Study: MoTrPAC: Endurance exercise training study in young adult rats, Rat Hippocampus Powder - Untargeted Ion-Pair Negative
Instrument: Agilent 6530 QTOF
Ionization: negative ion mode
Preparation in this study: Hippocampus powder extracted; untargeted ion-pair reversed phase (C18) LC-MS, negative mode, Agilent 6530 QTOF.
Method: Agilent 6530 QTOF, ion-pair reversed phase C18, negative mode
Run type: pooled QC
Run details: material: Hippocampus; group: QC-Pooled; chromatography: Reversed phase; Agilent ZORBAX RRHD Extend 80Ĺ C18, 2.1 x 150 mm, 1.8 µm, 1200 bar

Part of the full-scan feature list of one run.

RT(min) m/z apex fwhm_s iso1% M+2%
6.19 688.876 1.6e3 6 - -
6.19 710.863 1.3e3 6 - -
6.19 814.854 1.2e3 7 - -
6.19 792.872 1.2e3 7 - -
6.20 956.975 2.6e3 25 - -
6.20 596.917 2.3e3 5 - -
6.22 957.969 4.8e3 21 27 -
6.22 736.988 4.2e3 6 - -
6.22 752.954 2.6e3 6 - -
6.22 694.892 2.5e3 8 - -
6.22 856.948 2.4e3 8 23 -
6.22 356.999 2.3e3 10 - -
6.22 850.930 2.2e3 6 - -
6.22 970.890 2.0e3 8 28 -
6.22 590.901 1.7e3 8 - -
6.22 1132.942 1.7e3 11 - -
6.22 1012.983 1.5e3 14 - -
6.22 378.982 1.5e3 12 - -
6.22 456.011 1.3e3 15 - -
6.22 612.882 1.2e3 7 - -
6.24 1061.091 3.8e3 8 36 16
6.24 758.970 3.6e3 8 22 -
6.24 921.023 3.4e3 8 - -
6.24 779.082 2.8e3 7 - -
6.24 1018.997 2.2e3 11 - -
6.24 872.913 1.9e3 6 - -
6.24 660.993 1.6e3 14 - -
6.24 399.949 1.3e3 12 - -
6.24 928.793 1.2e3 7 - -
6.24 70.947 1.2e3 16 - -
6.25 899.039 2.0e3 12 37 -
6.25 1083.075 1.8e3 7 40 -
6.25 155.866 1.8e3 12 - -
6.25 976.907 1.4e3 8 - -
6.25 878.930 1.3e3 7 - -
6.25 1034.964 1.3e3 13 - -
6.27 541.034 5.3e3 13 17 -
6.27 153.869 2.5e3 13 - -
6.27 654.977 1.7e3 11 18 -
6.29 1181.051 1.5e3 9 - -
6.29 817.031 1.5e3 7 - -
6.30 915.005 1.7e3 10 - -
6.35 358.948 1.9e3 7 23 -
6.35 477.034 1.5e3 5 - -
6.35 641.017 1.2e3 10 - -
6.40 243.967 1.2e3 10 - -
6.47 489.041 1.6e3 9 - -
6.50 531.062 2.6e3 8 - -
6.50 406.316 2.1e3 10 41 -
6.50 307.034 2.1e3 10 - -
6.50 425.065 1.8e3 9 - -
6.52 389.036 2.4e3 8 - -
6.52 313.051 1.1e3 8 - -
6.54 419.048 4.7e3 7 17 -
6.54 406.318 3.1e3 6 28 -
6.54 549.061 1.6e3 11 - -
6.54 958.968 1.3e3 10 - -
6.54 539.006 1.3e3 8 - -
6.55 201.038 2.4e3 12 - -
6.55 501.051 1.4e3 10 - -
6.57 426.995 1.8e3 7 - -
6.57 441.031 1.3e3 5 - -
6.57 447.020 1.3e3 10 - -
6.57 341.025 1.3e3 12 - -
6.59 359.026 1.4e3 11 - -
6.59 411.020 1.2e3 5 - -
6.60 283.068 1.9e3 5 - -
6.60 388.955 1.7e3 6 - -
6.60 421.093 1.6e3 6 - -
6.60 135.030 1.5e3 16 - -
6.60 319.043 1.5e3 12 - -
6.60 289.032 1.4e3 13 - -
6.60 247.014 1.3e3 8 - -
6.60 443.074 1.3e3 5 - -
6.60 146.983 1.2e3 5 - -
6.62 203.082 3.2e3 6 - -
6.62 116.929 2.9e3 7 - -
6.62 191.020 1.7e3 8 - -
6.62 1037.935 1.6e3 20 - -
6.62 217.003 1.5e3 6 - -
6.62 541.045 1.4e3 7 - -
6.62 361.072 1.4e3 6 - -
6.62 391.082 1.4e3 5 - -
6.62 579.072 1.3e3 11 - -
6.62 473.083 1.2e3 5 - -
6.64 59.014 1.5e3 14 - -
6.64 229.012 1.4e3 17 - -
6.64 371.033 1.2e3 9 - -
6.65 130.945 1.4e3 12 - -
6.67 453.019 3.8e3 9 - -
6.67 491.055 2.4e3 9 - -
6.67 421.070 1.5e3 4 - -
6.67 529.005 1.3e3 9 - -
6.69 1051.947 2.2e3 18 46 -
6.69 550.994 2.1e3 8 - -
6.69 461.045 1.9e3 8 - -
6.69 647.013 1.7e3 10 - -
6.69 432.980 1.5e3 9 - -
6.69 754.954 1.5e3 7 - -
6.69 938.984 1.4e3 7 - -
6.69 1110.991 1.4e3 7 - -
6.69 268.982 1.3e3 8 - -
6.69 595.022 1.3e3 10 - -
6.70 259.023 3.9e3 11 - -
6.70 819.028 3.2e3 8 - -
6.70 672.943 2.7e3 8 - -
6.70 1185.034 2.2e3 5 - -
6.70 96.970 1.9e3 16 - -
6.70 834.993 1.8e3 7 - -
6.70 1028.983 1.7e3 4 - -
6.70 744.985 1.7e3 8 - -
6.70 401.025 1.6e3 11 - -
6.70 1142.944 1.4e3 8 - -
6.70 560.950 1.3e3 7 - -
6.70 1126.967 1.3e3 5 - -
6.72 440.991 4.7e3 8 - -
6.72 897.009 4.7e3 6 29 19
6.72 1112.987 4.4e3 7 31 32
6.72 797.045 3.7e3 5 - -
6.72 844.956 3.6e3 8 - -
6.72 991.040 3.5e3 6 40 -
6.72 850.971 3.4e3 8 - -
6.72 650.959 3.0e3 8 - -
6.72 471.000 2.7e3 9 - -
6.72 1179.020 2.3e3 6 - -
6.72 1194.994 2.3e3 7 - -
6.72 570.954 2.1e3 7 - -
6.72 1069.020 2.0e3 6 - -
6.72 398.941 1.8e3 7 - -
6.72 1075.034 1.7e3 6 - -
6.72 917.005 1.6e3 7 - -
6.72 1130.954 1.4e3 4 - -
6.72 1032.944 1.3e3 5 - -
6.72 764.951 1.2e3 9 - -
6.74 724.996 5.3e3 8 17 -
6.74 1097.019 5.2e3 6 33 18
6.74 828.989 5.1e3 8 - -
6.74 634.992 4.9e3 8 - -
6.74 1022.982 4.8e3 7 - -
6.74 78.960 4.8e3 10 - -
6.74 1016.967 4.6e3 8 39 20
6.74 656.974 4.5e3 9 - -
6.74 350.979 3.1e3 9 - -
6.74 822.973 2.7e3 8 - -
6.74 1136.932 2.1e3 8 35 -
6.74 1119.002 2.0e3 9 48 -
6.74 711.032 1.9e3 11 - -
6.74 1188.980 1.8e3 6 - -
6.74 380.984 1.8e3 9 - -
6.74 985.024 1.7e3 6 - -
6.74 1007.007 1.6e3 7 - -
6.74 964.915 1.3e3 17 - -
6.74 570.279 1.2e3 6 - -
6.74 1158.913 1.1e3 8 - -
6.75 1038.950 4.2e3 8 - -
6.75 484.959 3.5e3 10 - -
6.75 946.988 2.3e3 7 - -
6.75 300.049 2.2e3 9 - -
6.75 1134.971 2.0e3 8 - -
6.75 666.061 1.6e3 7 - -
6.75 948.950 1.6e3 7 - -
6.75 1013.022 1.6e3 8 - -
6.75 492.984 1.6e3 9 - -
6.75 1044.965 1.5e3 11 - -
6.75 447.003 1.1e3 5 - -
6.77 386.985 3.8e3 9 - -
6.77 574.968 3.2e3 7 - -
6.77 752.994 2.9e3 8 - -
6.77 478.946 2.6e3 9 - -
6.77 768.962 2.0e3 8 - -
6.77 1060.936 2.0e3 9 - -
6.77 872.951 1.8e3 9 - -
6.77 664.995 1.6e3 11 - -
6.77 580.983 1.6e3 7 - -
6.77 341.006 1.4e3 5 - -
6.77 1128.962 1.4e3 8 - -
6.77 494.046 1.4e3 8 - -
6.77 1056.920 1.4e3 5 - -
6.77 770.918 1.4e3 7 - -
6.77 1132.967 1.2e3 6 - -
6.77 445.050 1.2e3 4 - -
6.79 485.016 3.2e3 7 - -
6.79 491.032 2.2e3 4 - -
6.79 395.006 2.0e3 7 - -
6.79 346.297 1.4e3 17 - -
6.79 535.003 1.3e3 7 - -
6.80 635.995 2.4e3 4 - -
6.80 446.097 2.0e3 4 - -
6.80 103.040 1.7e3 5 - -
6.80 417.048 1.2e3 4 - -
6.84 1167.967 2.6e3 8 - -
6.84 678.995 1.9e3 8 - -
6.84 1155.000 1.4e3 8 - -
6.85 448.000 3.5e3 3 - -
6.85 729.995 3.3e3 11 - -
6.85 254.038 3.2e3 6 - -
6.85 1131.026 2.9e3 6 - -
6.85 666.973 2.8e3 6 - -
6.85 1171.973 2.7e3 5 - -
6.85 385.941 2.6e3 4 - -
